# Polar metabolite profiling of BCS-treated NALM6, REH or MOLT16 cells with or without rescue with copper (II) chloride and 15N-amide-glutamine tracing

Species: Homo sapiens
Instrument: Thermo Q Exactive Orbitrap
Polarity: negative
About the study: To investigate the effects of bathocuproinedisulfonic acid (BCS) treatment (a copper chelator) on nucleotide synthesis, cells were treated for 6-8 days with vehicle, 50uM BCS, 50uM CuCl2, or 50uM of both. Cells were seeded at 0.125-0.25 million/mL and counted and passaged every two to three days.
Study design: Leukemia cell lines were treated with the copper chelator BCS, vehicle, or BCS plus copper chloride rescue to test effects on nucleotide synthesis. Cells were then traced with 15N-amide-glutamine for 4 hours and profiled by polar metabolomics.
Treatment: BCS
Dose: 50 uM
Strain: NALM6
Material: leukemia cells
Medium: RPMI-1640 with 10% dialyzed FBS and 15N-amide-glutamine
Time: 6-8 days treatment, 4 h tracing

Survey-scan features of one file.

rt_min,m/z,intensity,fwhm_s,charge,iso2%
10.30,619.081,3.4e5,12,-,-
10.30,443.014,1.7e6,19,-,-
10.30,617.031,1.2e6,13,1,-
10.30,385.052,1.1e6,14,-,-
10.30,405.029,8.1e5,22,-,-
10.30,343.029,7.4e5,16,-,-
10.30,118.024,4.2e5,19,-,-
10.30,251.018,3.8e5,16,-,-
10.30,586.993,3.2e5,15,-,-
10.30,583.060,2.6e5,16,-,-
10.30,530.101,2.4e5,4,-,-
10.30,84.017,2.4e5,19,-,-
10.30,332.063,2.4e5,4,-,-
10.30,457.024,2.2e5,18,-,-
10.30,319.049,1.7e5,10,-,-
10.30,406.993,1.5e5,7,-,-
10.30,346.047,1.4e5,17,-,-
10.30,457.057,1.4e5,6,-,-
10.30,258.985,1.4e5,4,-,-
10.30,231.000,1.3e5,3,-,-
10.32,635.041,6.3e5,14,1,26
10.32,539.002,3.0e5,20,1,-
10.32,299.039,2.7e5,20,-,-
10.32,279.948,1.9e5,17,-,-
10.33,131.000,2.0e6,23,-,-
10.33,441.050,2.0e6,19,-,-
10.33,599.020,7.7e5,15,1,12
10.33,502.981,6.5e5,17,-,-
10.33,281.028,6.2e5,16,-,-
10.33,601.071,5.5e5,13,-,-
10.33,174.014,5.2e5,17,-,-
10.33,86.033,4.9e5,19,-,-
10.33,87.030,3.5e5,20,-,-
10.33,653.052,3.2e5,10,-,-
10.33,404.066,3.0e5,10,-,-
10.33,100.988,2.8e5,12,-,-
10.33,317.049,2.1e5,19,-,-
10.33,512.090,1.9e5,6,-,-
10.33,231.051,1.6e5,4,-,-
10.33,405.017,1.6e5,4,-,-
10.33,226.019,1.5e5,7,-,-
10.33,322.981,1.2e5,9,-,-
10.33,399.090,1.2e5,4,-,-
10.34,423.040,2.2e6,19,-,-
10.34,425.004,1.7e6,20,1,-
10.34,401.085,3.2e5,15,-,-
10.34,427.085,1.6e5,10,-,-
10.35,341.073,1.2e6,20,-,-
10.35,520.992,7.8e5,16,1,6
10.35,208.047,7.5e5,25,-,-
10.35,103.004,6.7e5,48,-,-
10.35,361.039,6.3e5,22,1,-
10.35,86.001,4.8e5,16,-,-
10.35,755.075,3.5e5,12,-,-
10.35,377.034,3.1e5,10,-,-
10.35,114.021,2.6e5,49,-,-
10.35,465.089,2.3e5,13,-,-
10.35,487.021,2.3e5,20,-,-
10.35,489.076,1.8e5,13,-,-
10.35,379.050,1.6e5,17,-,-
10.35,421.003,1.6e5,16,-,-
10.35,581.054,1.6e5,7,1,-
10.35,229.977,1.4e5,10,-,-
10.35,418.839,1.3e5,3,-,-
10.35,505.013,1.3e5,6,-,-
10.35,297.002,1.2e5,4,-,-
10.35,407.064,1.2e5,6,-,-
10.37,398.058,2.4e5,17,-,-
10.37,542.065,1.9e5,12,-,-
10.37,409.067,1.9e5,16,-,-
10.37,119.037,2.0e6,33,-,-
10.37,88.012,1.9e6,12,-,-
10.37,211.035,1.3e6,19,-,-
10.37,190.950,9.0e5,10,-,-
10.37,146.984,8.4e5,17,-,-
10.37,128.982,6.6e5,16,-,-
10.37,146.019,4.5e5,41,-,-
10.37,209.023,3.8e5,6,-,-
10.37,540.069,3.7e5,3,-,-
10.37,366.068,3.6e5,29,-,-
10.37,86.987,3.4e5,17,-,-
10.37,208.951,3.3e5,15,-,-
10.37,129.032,2.9e5,39,-,-
10.37,442.054,2.9e5,15,-,-
10.37,386.055,2.0e5,4,-,-
10.37,115.078,1.9e5,52,-,-
10.37,256.237,1.9e5,15,-,-
10.37,247.047,1.7e5,4,-,-
10.37,605.004,1.7e5,17,-,-
10.37,344.032,1.4e5,16,-,-
10.37,618.086,1.3e5,6,-,-
10.37,236.998,1.2e5,4,-,-
10.40,541.062,1.4e6,11,-,-
10.40,559.072,1.1e6,9,1,-
10.40,152.982,1.1e6,34,-,-
10.40,557.078,7.7e5,10,1,-
10.40,217.017,7.3e5,28,-,-
10.40,350.038,5.0e5,13,-,-
10.40,191.093,4.9e5,6,-,-
10.40,87.012,4.5e5,7,-,-
